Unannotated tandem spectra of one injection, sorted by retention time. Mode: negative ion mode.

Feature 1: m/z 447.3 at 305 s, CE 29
picco 148.9: 112, picco 158.9: 61, picco 178.8: 40, picco 241.0: 21, picco 267.1: 23, picco 347.0: 110, picco 348.2: 29, picco 367.4: 14, picco 417.2: 257, picco 418.3: 52, picco 431.2: 13, picco 432.2: 34, picco 433.1: 10, picco 447.2: 1000

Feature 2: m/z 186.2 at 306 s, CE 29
picco 72.9: 36, picco 73.8: 34, picco 88.7: 61, picco 89.8: 138, picco 90.9: 113, picco 91.8: 303, picco 92.9: 213, picco 93.8: 38, picco 103.9: 51, picco 110.8: 56, picco 114.8: 60, picco 115.8: 123, picco 116.9: 140, picco 122.0: 93, picco 122.9: 152, picco 123.9: 418, picco 124.9: 344, picco 129.1: 34, picco 134.8: 103, picco 135.8: 78, picco 140.9: 152, picco 141.8: 44, picco 146.2: 121, picco 147.0: 329, picco 147.9: 426, picco 149.0: 135, picco 153.4: 60, picco 154.2: 83, picco 154.9: 51, picco 155.7: 40, picco 166.0: 382, picco 166.9: 1000, picco 167.9: 450, picco 168.8: 72, picco 186.1: 82

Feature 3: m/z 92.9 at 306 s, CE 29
picco 58.9: 1, picco 73.9: 1, picco 75.0: 1, picco 92.7: 1000

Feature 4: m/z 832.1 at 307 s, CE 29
picco 671.5: 263, picco 697.4: 789, picco 698.4: 124, picco 699.7: 81, picco 708.6: 52, picco 709.7: 35, picco 710.6: 55, picco 711.6: 194, picco 712.6: 42, picco 741.5: 69, picco 754.6: 38, picco 755.8: 59, picco 756.6: 1000, picco 767.5: 42, picco 768.5: 101, picco 769.6: 142, picco 770.5: 290, picco 792.6: 41, picco 795.6: 34, picco 799.7: 33, picco 800.4: 34, picco 814.7: 32

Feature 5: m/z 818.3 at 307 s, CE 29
picco 671.5: 419, picco 697.5: 934, picco 698.6: 181, picco 741.6: 122, picco 756.6: 1000

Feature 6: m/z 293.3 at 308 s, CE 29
picco 171.0: 262, picco 185.1: 69, picco 236.1: 34, picco 275.0: 1000, picco 276.0: 33

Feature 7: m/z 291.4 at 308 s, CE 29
picco 124.9: 48, picco 139.1: 32, picco 141.1: 52, picco 171.0: 149, picco 185.0: 1000, picco 186.0: 104, picco 193.1: 58, picco 197.2: 122, picco 209.0: 72, picco 247.2: 338, picco 248.2: 78, picco 273.1: 532, picco 274.3: 114, picco 275.2: 40, picco 289.2: 62

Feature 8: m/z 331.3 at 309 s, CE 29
picco 313.3: 1000, picco 314.4: 236, picco 331.3: 259

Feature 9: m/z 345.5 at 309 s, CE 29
picco 313.4: 1000, picco 314.3: 210, picco 327.3: 34, picco 331.3: 306, picco 332.3: 84

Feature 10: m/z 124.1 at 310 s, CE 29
picco 61.7: 1000, picco 79.7: 737, picco 90.8: 183, picco 91.8: 55, picco 92.8: 64, picco 97.0: 33, picco 103.7: 66, picco 104.9: 198, picco 123.8: 577

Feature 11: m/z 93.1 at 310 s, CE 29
picco 92.8: 1000

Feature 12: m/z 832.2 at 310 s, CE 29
picco 671.5: 225, picco 685.6: 44, picco 697.6: 629, picco 698.5: 41, picco 699.7: 76, picco 700.7: 56, picco 711.5: 62, picco 741.8: 91, picco 742.9: 33, picco 755.8: 73, picco 756.7: 1000, picco 769.6: 47, picco 770.5: 151

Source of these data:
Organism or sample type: Nicotiana tabacum
Material: leaf
Strain: White Burley
Method: LC-MS negative ion mode, Thermo LTQ
Title: M-CMV infected Nicotiana tabacum
